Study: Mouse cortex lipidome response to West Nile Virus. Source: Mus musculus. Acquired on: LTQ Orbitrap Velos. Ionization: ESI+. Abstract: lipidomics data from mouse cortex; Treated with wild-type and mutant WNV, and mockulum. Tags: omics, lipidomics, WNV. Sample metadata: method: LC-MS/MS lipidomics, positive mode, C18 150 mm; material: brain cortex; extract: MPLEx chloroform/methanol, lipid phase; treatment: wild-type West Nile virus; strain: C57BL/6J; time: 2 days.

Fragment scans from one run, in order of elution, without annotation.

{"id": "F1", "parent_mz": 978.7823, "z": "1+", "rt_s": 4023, "mz_values": [287.200, 345.008, 347.283, 377.261, 532.546, 574.642, 580.213, 617.518, 671.649, 705.225, 707.642, 723.766, 784.066, 795.665, 827.715, 903.990, 906.013, 923.680, 936.120, 950.999, 960.181, 960.951], "intensity_values": [26, 40, 24, 27, 38, 43, 27, 24, 30, 24, 43, 23, 27, 34, 25, 27, 22, 22, 30, 39, 36, 100]}

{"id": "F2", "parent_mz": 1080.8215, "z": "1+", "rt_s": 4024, "mz_values": [125.000, 184.073, 185.077, 186.077], "intensity_values": [11, 100, 12, 3]}

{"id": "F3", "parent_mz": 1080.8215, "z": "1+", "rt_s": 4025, "mz_values": [262.105, 580.545, 635.329, 814.899, 842.636, 873.238, 874.683, 957.016, 1021.988, 1028.253, 1034.039, 1034.998, 1041.479, 1045.745, 1062.234, 1063.120, 1063.898, 1065.567], "intensity_values": [23, 48, 24, 40, 61, 35, 100, 45, 35, 95, 68, 78, 23, 35, 30, 16, 18, 18]}

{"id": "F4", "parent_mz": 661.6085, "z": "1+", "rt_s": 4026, "mz_values": [151.147, 165.198, 179.162, 237.145, 247.240, 265.214, 292.265, 293.329, 305.279, 321.259, 323.293, 397.365, 569.604, 587.589, 605.562, 625.695, 630.814, 631.785, 642.737, 643.690, 644.675], "intensity_values": [7, 5, 6, 4, 21, 100, 47, 25, 17, 29, 35, 57, 9, 17, 8, 5, 7, 13, 26, 94, 6]}

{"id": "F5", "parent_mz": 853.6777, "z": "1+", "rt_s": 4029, "mz_values": [340.781, 390.327, 435.111, 439.205, 459.460, 479.550, 569.607, 647.669, 711.799, 755.572, 757.725, 781.456, 787.738, 795.793, 811.894, 820.485, 824.874, 826.027, 832.718, 835.002, 835.934, 836.785], "intensity_values": [14, 14, 13, 19, 14, 22, 14, 12, 30, 24, 13, 17, 15, 16, 24, 13, 14, 21, 19, 12, 100, 66]}

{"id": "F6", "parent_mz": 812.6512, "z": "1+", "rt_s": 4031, "mz_values": [184.020, 606.470, 620.882, 624.552, 628.575, 630.874, 632.752, 633.646, 649.598, 650.683, 672.455, 673.715, 701.789, 715.525, 716.918, 721.892, 726.685, 753.795, 754.753, 770.619, 795.768, 796.719], "intensity_values": [17, 10, 11, 10, 29, 12, 30, 31, 13, 12, 12, 24, 11, 82, 11, 9, 46, 12, 26, 12, 100, 34]}

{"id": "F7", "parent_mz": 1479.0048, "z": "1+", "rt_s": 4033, "mz_values": [601.557, 602.552, 603.556, 604.496, 605.539, 851.724, 852.607, 853.555, 858.480, 859.517, 860.585, 875.491, 876.525, 877.529, 878.539, 879.632, 901.685, 902.556, 903.518, 904.587], "intensity_values": [23, 28, 31, 26, 8, 4, 4, 3, 4, 5, 5, 53, 85, 100, 88, 34, 6, 6, 3, 3]}

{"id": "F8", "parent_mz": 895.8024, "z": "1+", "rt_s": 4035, "mz_values": [313.359, 398.159, 441.323, 473.428, 493.599, 497.486, 511.482, 513.535, 567.610, 568.507, 585.548, 587.625, 613.565, 623.582, 638.569, 853.043, 868.948, 869.720, 877.154, 877.827, 879.987, 895.794], "intensity_values": [4, 4, 3, 4, 7, 8, 9, 3, 13, 5, 5, 3, 6, 4, 2, 4, 8, 3, 3, 15, 4, 100]}

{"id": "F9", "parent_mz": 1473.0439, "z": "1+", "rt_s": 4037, "mz_values": [597.531, 601.647, 602.736, 624.626, 626.338, 649.557, 847.537, 849.569, 851.710, 856.432, 871.586, 873.021, 874.647, 875.645, 876.563, 877.492, 881.481, 897.240, 898.602, 899.583, 900.671, 923.558], "intensity_values": [20, 21, 20, 40, 21, 21, 35, 56, 34, 27, 56, 82, 63, 70, 100, 24, 25, 80, 88, 24, 29, 20]}

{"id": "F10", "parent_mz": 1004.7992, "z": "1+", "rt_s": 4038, "mz_values": [400.765, 416.306, 478.468, 498.526, 588.497, 678.662, 692.637, 722.672, 740.641, 748.778, 750.774, 766.703, 768.685, 895.945, 897.005, 930.536, 944.157, 944.810, 958.306, 985.962, 986.888, 995.139], "intensity_values": [24, 27, 100, 23, 27, 25, 23, 20, 74, 61, 22, 69, 27, 28, 22, 22, 50, 91, 23, 42, 39, 20]}

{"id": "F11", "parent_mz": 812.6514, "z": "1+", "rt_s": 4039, "mz_values": [183.981, 208.014, 264.197, 605.748, 620.787, 627.659, 631.556, 632.725, 633.614, 634.899, 648.719, 650.001, 650.769, 714.691, 715.627, 725.649, 752.810, 753.765, 769.563, 794.731, 795.705, 796.600], "intensity_values": [21, 8, 6, 21, 7, 27, 32, 100, 6, 8, 11, 12, 30, 25, 10, 31, 7, 6, 19, 48, 13, 5]}

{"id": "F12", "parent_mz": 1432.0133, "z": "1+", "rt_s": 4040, "mz_values": [577.472, 852.679, 854.697, 1048.256, 1359.363, 1372.785, 1400.180, 1413.361, 1423.428], "intensity_values": [53, 52, 29, 40, 24, 23, 14, 100, 47]}

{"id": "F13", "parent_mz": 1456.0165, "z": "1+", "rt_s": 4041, "mz_values": [229.969, 256.959, 274.969, 275.973, 278.792, 446.428, 501.142, 576.519, 577.520, 578.519, 603.533, 604.533, 605.540, 906.231, 1090.704, 1207.665, 1212.593, 1263.287, 1263.448, 1281.725, 1298.381, 1428.789], "intensity_values": [5, 9, 100, 8, 6, 5, 5, 5, 16, 17, 10, 17, 9, 5, 6, 7, 7, 7, 6, 5, 13, 6]}

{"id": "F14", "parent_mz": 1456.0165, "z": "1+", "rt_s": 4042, "mz_values": [530.547, 577.609, 578.614, 579.721, 603.610, 604.635, 605.698, 606.778, 833.637, 849.800, 850.793, 851.510, 852.506, 853.595, 855.593, 861.650, 876.533, 877.513, 878.561, 879.620, 880.569, 1438.155], "intensity_values": [3, 19, 25, 11, 19, 18, 11, 3, 3, 7, 13, 57, 100, 39, 5, 4, 6, 63, 92, 35, 13, 5]}

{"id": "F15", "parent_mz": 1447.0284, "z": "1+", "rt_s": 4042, "mz_values": [353.290, 416.188, 450.184, 575.670, 598.555, 600.678, 824.926, 830.439, 846.497, 849.756, 850.663, 854.370, 866.691, 868.782, 869.820, 872.516, 873.785, 898.563, 900.501, 1067.375, 1428.462, 1429.736], "intensity_values": [22, 23, 25, 40, 21, 40, 23, 23, 59, 89, 100, 19, 23, 26, 21, 69, 35, 27, 32, 19, 45, 33]}

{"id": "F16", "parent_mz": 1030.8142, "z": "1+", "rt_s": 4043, "mz_values": [407.735, 504.473, 522.457, 581.541, 612.620, 614.480, 624.468, 628.815, 765.688, 773.644, 792.647, 846.945, 847.875, 849.153, 889.198, 941.734, 947.094, 970.766, 972.015, 973.907, 986.758, 1011.953], "intensity_values": [16, 24, 17, 13, 16, 20, 23, 25, 36, 13, 11, 20, 17, 44, 21, 23, 23, 100, 16, 29, 13, 43]}

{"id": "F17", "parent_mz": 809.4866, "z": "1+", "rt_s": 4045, "mz_values": [183.990, 264.245, 335.410, 340.047, 361.363, 417.452, 435.468, 497.425, 617.739, 627.396, 628.755, 629.627, 631.633, 646.712, 647.698, 711.835, 750.434, 773.808, 782.781, 791.824, 792.436, 793.088], "intensity_values": [10, 6, 4, 5, 4, 16, 40, 4, 8, 6, 23, 100, 6, 15, 55, 19, 4, 4, 4, 18, 10, 6]}

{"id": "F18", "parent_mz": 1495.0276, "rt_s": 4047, "mz_values": [760.678, 867.364, 869.134, 871.543, 882.642, 891.477, 892.627, 893.741, 897.722, 898.586, 900.401, 901.490, 902.748, 903.581, 917.577, 927.651, 1110.701, 1214.823, 1340.172, 1346.352, 1476.026, 1477.092], "intensity_values": [17, 22, 31, 35, 16, 100, 14, 42, 16, 24, 19, 34, 33, 23, 23, 14, 17, 17, 24, 15, 30, 17]}

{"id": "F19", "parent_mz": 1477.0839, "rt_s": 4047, "mz_values": [577.599, 578.615, 601.611, 602.501, 603.583, 625.613, 626.556, 849.503, 850.713, 851.520, 852.587, 872.759, 873.468, 874.569, 875.513, 876.506, 877.577, 878.622, 899.514, 900.491, 901.550, 902.485], "intensity_values": [31, 16, 40, 20, 27, 15, 13, 18, 14, 52, 45, 13, 56, 41, 100, 73, 38, 28, 86, 71, 29, 21]}

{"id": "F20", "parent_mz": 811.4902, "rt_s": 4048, "mz_values": [183.984, 184.982, 339.999, 342.078, 417.398, 418.445, 419.480, 435.422, 436.424, 437.429, 628.670, 630.555, 631.645, 633.742, 648.711, 649.639, 713.546, 751.614, 752.536, 768.672, 792.769, 794.317], "intensity_values": [61, 11, 19, 12, 35, 23, 41, 100, 48, 84, 9, 38, 69, 7, 12, 31, 31, 24, 45, 9, 11, 88]}

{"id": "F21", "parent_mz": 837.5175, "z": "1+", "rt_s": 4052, "mz_values": [208.031, 294.202, 417.294, 468.687, 527.377, 556.668, 565.558, 631.711, 653.678, 658.708, 665.504, 740.652, 761.812, 776.959, 779.794, 782.920, 791.582, 794.844, 795.960, 803.246, 819.869, 820.881], "intensity_values": [16, 12, 6, 10, 10, 12, 13, 8, 100, 37, 12, 26, 24, 33, 41, 18, 9, 14, 48, 23, 56, 22]}

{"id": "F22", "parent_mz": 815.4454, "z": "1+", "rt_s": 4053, "mz_values": [108.075, 117.999, 147.130, 164.008, 184.073, 333.124, 354.725, 410.995, 652.539, 674.518, 682.179, 693.961, 815.447], "intensity_values": [6, 6, 6, 9, 47, 6, 6, 6, 12, 28, 7, 6, 100]}

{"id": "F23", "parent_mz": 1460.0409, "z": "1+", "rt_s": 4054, "mz_values": [577.584, 604.853, 612.662, 766.468, 831.882, 833.555, 835.677, 851.673, 854.764, 859.731, 865.638, 871.685, 881.468, 885.393, 897.768, 899.575, 925.453, 1132.105, 1196.751, 1203.846, 1342.351, 1391.712], "intensity_values": [32, 38, 31, 42, 48, 56, 79, 59, 47, 42, 39, 37, 33, 37, 100, 38, 38, 31, 39, 38, 37, 41]}

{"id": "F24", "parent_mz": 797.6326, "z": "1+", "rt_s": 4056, "mz_values": [95.085, 109.101, 121.101, 123.117, 149.132, 197.080, 198.084, 199.086, 766.617, 797.633], "intensity_values": [4, 5, 3, 3, 3, 94, 42, 8, 4, 100]}

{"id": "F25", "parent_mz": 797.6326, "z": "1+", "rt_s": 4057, "mz_values": [197.043, 198.006, 199.149, 314.354, 422.381, 466.106, 477.469, 519.617, 531.060, 545.498, 587.660, 600.784, 601.649, 617.675, 635.776, 645.652, 715.662, 741.667, 755.665, 765.802, 766.856, 779.689], "intensity_values": [100, 30, 21, 18, 16, 17, 16, 17, 16, 18, 26, 18, 19, 35, 20, 17, 23, 26, 23, 78, 34, 42]}

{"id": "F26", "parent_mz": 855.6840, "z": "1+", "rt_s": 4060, "mz_values": [329.269, 413.338, 414.344, 466.551, 470.454, 508.582, 536.744, 537.932, 722.561, 755.620, 767.900, 778.838, 792.606, 794.783, 795.808, 796.766, 797.578, 810.779, 820.018, 820.720, 837.853, 838.818], "intensity_values": [15, 11, 19, 9, 11, 10, 37, 10, 10, 14, 10, 9, 48, 14, 12, 33, 9, 20, 10, 60, 90, 100]}

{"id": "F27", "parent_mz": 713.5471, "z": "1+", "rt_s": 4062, "mz_values": [189.167, 197.000, 210.932, 237.088, 283.325, 325.372, 339.386, 447.517, 461.460, 503.523, 517.586, 521.501, 529.632, 535.560, 617.501, 631.570, 643.477, 671.625, 681.615, 685.690, 695.556, 696.535], "intensity_values": [7, 100, 5, 10, 4, 4, 5, 6, 12, 9, 11, 6, 11, 6, 12, 10, 8, 5, 17, 7, 26, 10]}

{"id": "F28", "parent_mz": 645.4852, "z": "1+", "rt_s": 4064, "mz_values": [189.079, 196.998, 203.128, 237.003, 271.254, 299.221, 393.410, 435.352, 447.377, 449.460, 461.371, 481.367, 495.299, 509.390, 521.375, 535.427, 549.308, 563.401, 575.460, 589.492, 613.426, 627.544], "intensity_values": [6, 100, 6, 5, 5, 5, 5, 12, 5, 11, 10, 4, 6, 7, 6, 8, 10, 11, 9, 5, 19, 18]}

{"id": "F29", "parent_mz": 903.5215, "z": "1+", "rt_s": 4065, "mz_values": [177.974, 184.073, 244.037, 245.043, 246.037, 249.111, 312.104, 313.088, 314.099, 356.017, 357.020, 358.016, 360.032, 381.153, 382.162, 426.079, 449.217, 463.123, 531.185, 817.485, 871.502, 903.525], "intensity_values": [5, 3, 5, 1, 25, 5, 1, 1, 11, 2, 1, 15, 1, 1, 2, 2, 1, 4, 2, 1, 1, 100]}

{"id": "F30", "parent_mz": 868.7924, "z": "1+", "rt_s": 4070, "mz_values": [179.106, 278.947, 395.117, 428.462, 461.558, 630.556, 671.301, 683.810, 686.527, 706.943, 732.664, 783.319, 793.753, 797.346, 800.797, 809.568, 810.869, 833.891, 836.991, 850.954, 852.074, 865.834], "intensity_values": [17, 29, 8, 10, 11, 9, 26, 27, 7, 10, 9, 36, 18, 20, 12, 33, 30, 33, 17, 100, 36, 14]}

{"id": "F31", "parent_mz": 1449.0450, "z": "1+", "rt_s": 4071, "mz_values": [597.498, 602.521, 823.557, 827.454, 832.859, 845.578, 846.526, 847.458, 849.614, 850.679, 851.622, 871.859, 872.517, 873.519, 874.659, 880.109, 899.509, 900.738, 1326.031, 1362.090, 1430.312, 1431.389], "intensity_values": [33, 27, 52, 55, 23, 25, 27, 58, 84, 49, 36, 45, 88, 65, 100, 23, 97, 46, 39, 33, 28, 36]}

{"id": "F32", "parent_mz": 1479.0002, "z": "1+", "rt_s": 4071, "mz_values": [95.085, 109.101, 121.101, 123.117, 176.992, 256.958, 265.252, 274.969, 275.971, 577.519, 578.521, 601.517, 602.521, 603.533, 604.536], "intensity_values": [6, 4, 4, 3, 5, 11, 7, 100, 3, 3, 4, 20, 15, 23, 16]}

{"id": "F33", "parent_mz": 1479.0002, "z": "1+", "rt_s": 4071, "mz_values": [577.575, 578.645, 601.587, 602.577, 603.577, 604.538, 627.697, 851.560, 852.685, 853.581, 857.589, 859.491, 873.537, 874.609, 875.544, 876.536, 877.538, 878.543, 879.689, 900.690, 901.611, 902.646], "intensity_values": [7, 3, 32, 14, 31, 14, 7, 16, 11, 3, 4, 4, 5, 6, 96, 41, 100, 39, 4, 6, 25, 10]}

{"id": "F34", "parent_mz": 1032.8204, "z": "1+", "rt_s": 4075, "mz_values": [264.226, 265.294, 267.144, 323.274, 349.194, 406.352, 427.464, 442.492, 525.557, 588.955, 693.545, 759.984, 761.729, 762.590, 768.812, 803.652, 870.633, 899.896, 974.825, 1013.989, 1015.155, 1027.630], "intensity_values": [67, 36, 45, 46, 32, 52, 83, 43, 49, 47, 38, 100, 33, 33, 53, 35, 56, 57, 55, 71, 55, 40]}

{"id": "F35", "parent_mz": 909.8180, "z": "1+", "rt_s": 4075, "mz_values": [253.062, 317.169, 344.341, 459.500, 505.427, 561.858, 627.197, 649.659, 650.592, 656.293, 703.385, 705.564, 708.452, 727.743, 747.103, 799.773, 822.111, 848.173, 851.741, 853.438, 867.909, 892.036], "intensity_values": [19, 29, 43, 30, 19, 18, 29, 63, 45, 28, 23, 25, 24, 24, 19, 41, 24, 42, 31, 21, 28, 100]}

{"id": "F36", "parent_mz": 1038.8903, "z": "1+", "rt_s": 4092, "mz_values": [311.182, 313.314, 339.311, 409.337, 427.346, 577.609, 595.661, 597.604, 612.813, 739.824, 897.722, 943.475, 975.864, 977.301, 978.835, 980.016, 985.911, 1002.808, 1003.886, 1020.213, 1021.118, 1021.833], "intensity_values": [10, 49, 39, 10, 19, 100, 17, 12, 15, 12, 12, 12, 43, 13, 13, 18, 9, 10, 46, 28, 51, 14]}

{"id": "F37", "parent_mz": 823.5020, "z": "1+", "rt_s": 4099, "mz_values": [92.127, 95.085, 107.085, 109.101, 112.083, 122.086, 123.117, 184.073, 225.915, 250.056, 253.198, 340.005, 386.456, 388.287, 612.400, 668.837, 772.156, 792.438], "intensity_values": [46, 88, 37, 66, 34, 39, 60, 100, 41, 38, 43, 77, 34, 37, 43, 36, 38, 43]}

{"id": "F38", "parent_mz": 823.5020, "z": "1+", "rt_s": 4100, "mz_values": [527.365, 571.316, 609.931, 645.886, 725.746, 767.356, 779.356, 805.735, 807.091], "intensity_values": [31, 28, 34, 47, 25, 23, 41, 100, 48]}

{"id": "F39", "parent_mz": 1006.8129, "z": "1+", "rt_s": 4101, "mz_values": [344.199, 433.365, 559.850, 575.551, 602.868, 603.652, 615.836, 624.056, 768.798, 853.752, 871.293, 877.914, 917.985, 945.681, 951.795, 962.865, 970.604, 977.198, 988.196, 989.135, 989.965, 991.948], "intensity_values": [20, 13, 43, 14, 15, 13, 14, 20, 20, 17, 32, 13, 25, 28, 51, 32, 16, 26, 26, 100, 74, 14]}

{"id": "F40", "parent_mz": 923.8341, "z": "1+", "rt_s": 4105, "mz_values": [231.192, 235.122, 278.894, 488.225, 551.461, 594.567, 595.417, 619.329, 629.147, 649.533, 650.568, 687.561, 713.434, 803.787, 825.711, 835.148, 865.648, 880.023, 888.189, 905.954, 906.798, 913.368], "intensity_values": [15, 28, 28, 22, 14, 16, 16, 21, 19, 80, 66, 11, 14, 17, 18, 12, 25, 16, 21, 100, 23, 14]}

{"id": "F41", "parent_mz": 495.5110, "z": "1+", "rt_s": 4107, "mz_values": [153.139, 215.202, 229.245, 243.163, 247.171, 257.220, 271.265, 285.310, 299.291, 313.312, 327.365, 341.386, 355.417, 369.428, 383.450, 391.370, 397.430, 405.448, 411.427, 439.206, 440.211, 475.663], "intensity_values": [8, 8, 9, 12, 7, 16, 10, 21, 18, 21, 24, 12, 19, 15, 22, 11, 22, 8, 21, 100, 18, 19]}

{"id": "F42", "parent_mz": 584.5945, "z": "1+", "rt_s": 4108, "mz_values": [170.198, 262.237, 301.066, 311.172, 331.331, 335.042, 384.466, 385.208, 397.250, 412.294, 441.797, 445.005, 464.424, 498.420, 502.087, 512.342, 549.557, 552.331, 557.690, 566.910, 567.561], "intensity_values": [30, 23, 21, 11, 73, 25, 52, 28, 20, 68, 31, 37, 23, 29, 16, 44, 38, 28, 27, 100, 79]}

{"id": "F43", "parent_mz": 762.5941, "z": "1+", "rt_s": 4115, "mz_values": [183.990, 185.021, 621.650], "intensity_values": [100, 8, 4]}

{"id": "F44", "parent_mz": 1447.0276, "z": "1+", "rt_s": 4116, "mz_values": [576.496, 626.753, 796.495, 812.575, 821.829, 824.948, 827.628, 849.693, 850.684, 869.643, 870.957, 871.568, 872.604, 879.534, 923.587, 1160.942, 1167.071, 1284.285, 1373.605, 1403.764, 1415.122, 1429.324], "intensity_values": [47, 26, 33, 37, 27, 34, 26, 94, 60, 29, 67, 86, 100, 25, 27, 25, 24, 62, 27, 25, 27, 58]}

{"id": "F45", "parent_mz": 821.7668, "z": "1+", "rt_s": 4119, "mz_values": [108.868, 132.874, 138.873, 184.073, 425.510, 533.862, 560.558, 580.231, 665.187], "intensity_values": [25, 20, 17, 100, 22, 22, 21, 26, 23]}

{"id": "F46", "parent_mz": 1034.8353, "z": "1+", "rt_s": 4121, "mz_values": [239.250, 264.254, 265.289, 383.261, 401.367, 504.502, 602.634, 604.719, 613.740, 615.759, 616.623, 617.682, 618.716, 630.799, 634.713, 705.440, 769.688, 850.777, 1016.007, 1017.000], "intensity_values": [7, 14, 5, 11, 23, 5, 4, 3, 9, 10, 100, 4, 4, 4, 35, 3, 9, 4, 3, 8]}

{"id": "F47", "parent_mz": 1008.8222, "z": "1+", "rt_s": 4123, "mz_values": [392.042, 423.497, 478.229, 479.554, 559.629, 561.635, 587.684, 703.338, 750.921, 769.679, 790.950, 828.923, 879.840, 882.966, 897.241, 920.017, 945.820, 950.060, 980.663, 990.046, 991.073, 1000.058], "intensity_values": [11, 15, 19, 11, 11, 27, 10, 17, 12, 65, 11, 16, 20, 10, 10, 28, 11, 18, 25, 65, 100, 12]}

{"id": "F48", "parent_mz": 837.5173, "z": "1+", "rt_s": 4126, "mz_values": [339.933, 340.971, 445.521, 446.495, 463.510, 464.476, 653.569, 791.623, 819.740, 821.342], "intensity_values": [14, 5, 14, 52, 30, 100, 14, 5, 4, 34]}

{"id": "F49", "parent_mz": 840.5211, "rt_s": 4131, "mz_values": [208.061, 340.049, 341.923, 446.548, 447.330, 455.476, 463.541, 464.474, 465.474, 466.787, 655.651, 673.412, 699.653, 717.663, 742.686, 770.728, 781.747, 782.683, 793.768, 804.828, 822.421, 823.536], "intensity_values": [11, 8, 11, 28, 5, 8, 23, 72, 31, 11, 100, 5, 9, 9, 6, 8, 7, 8, 24, 14, 15, 42]}

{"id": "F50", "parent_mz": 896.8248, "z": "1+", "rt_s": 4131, "mz_values": [416.434, 599.528, 615.219, 623.641, 630.446, 642.044, 686.808, 689.996, 711.344, 798.880, 809.475, 811.623, 837.156, 837.862, 853.805, 862.979, 867.880, 869.631, 875.953, 878.380, 879.150], "intensity_values": [11, 36, 38, 53, 15, 27, 36, 46, 14, 12, 100, 26, 31, 26, 17, 23, 47, 77, 17, 11, 58]}

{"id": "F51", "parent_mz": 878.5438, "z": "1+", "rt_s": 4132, "mz_values": [194.996, 461.429, 500.472, 501.468, 525.528, 574.580, 577.463, 587.599, 601.515, 604.132, 604.744, 635.810, 767.911, 785.734, 803.781, 823.844, 835.852, 839.767, 845.369, 850.256, 859.863, 862.858], "intensity_values": [6, 5, 5, 5, 5, 5, 6, 7, 8, 44, 100, 7, 6, 5, 5, 10, 5, 7, 5, 6, 35, 5]}

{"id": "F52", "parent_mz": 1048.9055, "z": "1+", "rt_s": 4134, "mz_values": [264.181, 429.233, 432.271, 498.796, 602.697, 603.670, 604.676, 620.818, 621.745, 622.770, 630.739, 632.742, 650.685, 665.529, 717.635, 721.615, 767.694, 868.711, 886.927, 989.818, 1031.035, 1032.020], "intensity_values": [30, 18, 16, 21, 46, 59, 100, 21, 20, 30, 52, 51, 25, 16, 19, 24, 18, 24, 32, 46, 89, 34]}

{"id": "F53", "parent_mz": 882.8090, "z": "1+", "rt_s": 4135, "mz_values": [455.371, 498.102, 499.060, 508.369, 535.452, 598.550, 675.020, 678.847, 742.603, 750.196, 752.693, 764.636, 770.637, 797.779, 824.878, 839.736, 847.200, 862.959, 863.866, 864.840, 879.653], "intensity_values": [19, 50, 10, 43, 16, 34, 22, 49, 33, 27, 41, 42, 12, 32, 51, 40, 42, 43, 81, 100, 26]}

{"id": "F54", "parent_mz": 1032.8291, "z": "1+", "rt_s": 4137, "mz_values": [264.223, 265.247, 383.405, 401.429, 504.492, 586.773, 587.600, 588.760, 612.624, 613.655, 614.680, 615.812, 616.836, 630.694, 631.687, 632.652, 768.717, 848.920, 972.918, 974.102, 999.912, 1014.240], "intensity_values": [70, 33, 9, 14, 7, 11, 23, 10, 53, 100, 43, 14, 8, 11, 26, 9, 19, 7, 18, 7, 7, 6]}

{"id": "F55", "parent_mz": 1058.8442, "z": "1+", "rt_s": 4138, "mz_values": [264.264, 265.160, 409.252, 435.176, 478.379, 612.643, 613.609, 614.772, 615.833, 616.671, 630.765, 631.714, 632.766, 729.467, 730.385, 794.577, 801.678, 802.619, 820.682, 923.778, 999.899, 1041.071], "intensity_values": [27, 22, 8, 10, 6, 20, 43, 46, 9, 6, 7, 13, 14, 37, 100, 8, 6, 10, 13, 7, 9, 13]}

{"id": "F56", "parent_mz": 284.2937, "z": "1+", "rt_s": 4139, "mz_values": [88.059, 102.073, 103.007, 115.106, 117.156, 128.105, 130.065, 135.025, 136.893, 139.933, 158.034, 175.157, 197.249, 209.102, 213.248, 250.242, 252.209, 255.784, 266.254, 267.302, 268.196, 284.292], "intensity_values": [2, 1, 1, 1, 1, 1, 1, 1, 2, 1, 1, 1, 1, 2, 2, 1, 1, 1, 17, 1, 1, 100]}

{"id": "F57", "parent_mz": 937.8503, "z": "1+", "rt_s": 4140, "mz_values": [291.330, 293.343, 487.099, 513.284, 597.612, 629.563, 630.550, 655.445, 656.370, 685.399, 686.308, 762.590, 784.797, 840.142, 851.506, 853.125, 878.303, 880.843, 903.881, 918.969, 920.067, 922.047], "intensity_values": [53, 25, 19, 16, 21, 100, 25, 36, 17, 27, 22, 14, 15, 29, 15, 24, 18, 30, 34, 23, 67, 22]}

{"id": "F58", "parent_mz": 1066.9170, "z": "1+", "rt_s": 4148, "mz_values": [394.247, 482.264, 640.760, 653.577, 737.795, 861.990, 922.550, 939.070, 940.862, 977.843, 995.175, 1004.055, 1005.267, 1006.986, 1011.386, 1022.573, 1042.456, 1048.332, 1049.110, 1058.020, 1058.741, 1066.918], "intensity_values": [2, 3, 5, 2, 2, 2, 2, 3, 2, 2, 2, 3, 2, 2, 3, 3, 2, 4, 28, 2, 2, 100]}

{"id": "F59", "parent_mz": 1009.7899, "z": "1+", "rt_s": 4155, "mz_values": [95.085, 107.083, 125.000, 160.952, 168.891, 184.073, 185.077, 186.077, 219.801, 229.222, 497.450, 524.655, 606.613, 657.394, 938.824], "intensity_values": [6, 5, 10, 5, 6, 100, 28, 22, 5, 5, 5, 6, 5, 6, 5]}

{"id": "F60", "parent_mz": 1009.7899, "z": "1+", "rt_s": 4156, "mz_values": [378.385, 428.934, 599.509, 707.288, 728.368, 729.651, 753.761, 781.948, 810.825, 857.527, 875.781, 922.267, 925.552, 938.085, 948.194, 950.163, 952.974, 971.458, 980.530, 992.052, 992.929, 994.358], "intensity_values": [7, 11, 8, 14, 8, 8, 15, 8, 9, 8, 7, 16, 9, 8, 12, 35, 30, 10, 8, 100, 20, 9]}

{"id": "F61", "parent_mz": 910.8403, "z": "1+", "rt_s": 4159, "mz_values": [283.139, 424.683, 452.433, 456.372, 499.275, 580.872, 626.414, 627.727, 649.545, 650.568, 663.532, 706.863, 810.049, 850.863, 851.793, 852.817, 874.997, 882.128, 883.117, 892.067, 893.014, 894.097], "intensity_values": [27, 14, 20, 23, 15, 11, 23, 12, 28, 25, 17, 22, 15, 19, 28, 20, 29, 18, 12, 32, 100, 27]}

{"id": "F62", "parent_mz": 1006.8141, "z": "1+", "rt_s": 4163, "mz_values": [265.268, 297.237, 587.776, 606.638, 615.605, 649.547, 746.396, 767.573, 768.604, 805.922, 873.860, 911.144, 919.349, 947.021, 947.705, 965.096, 970.863, 972.591, 976.225, 988.044, 988.878, 990.053], "intensity_values": [18, 23, 26, 68, 29, 18, 28, 18, 51, 19, 69, 24, 21, 62, 35, 18, 44, 29, 24, 47, 100, 34]}

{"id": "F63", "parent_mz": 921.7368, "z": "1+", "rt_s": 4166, "mz_values": [239.162, 297.681, 319.114, 327.214, 417.381, 479.397, 537.973, 625.633, 633.654, 639.370, 647.653, 680.760, 713.340, 742.864, 793.441, 834.904, 878.594, 880.406, 885.018, 903.734, 904.733, 905.935], "intensity_values": [31, 21, 20, 20, 20, 18, 19, 20, 35, 100, 20, 27, 34, 24, 28, 28, 24, 35, 32, 29, 51, 49]}
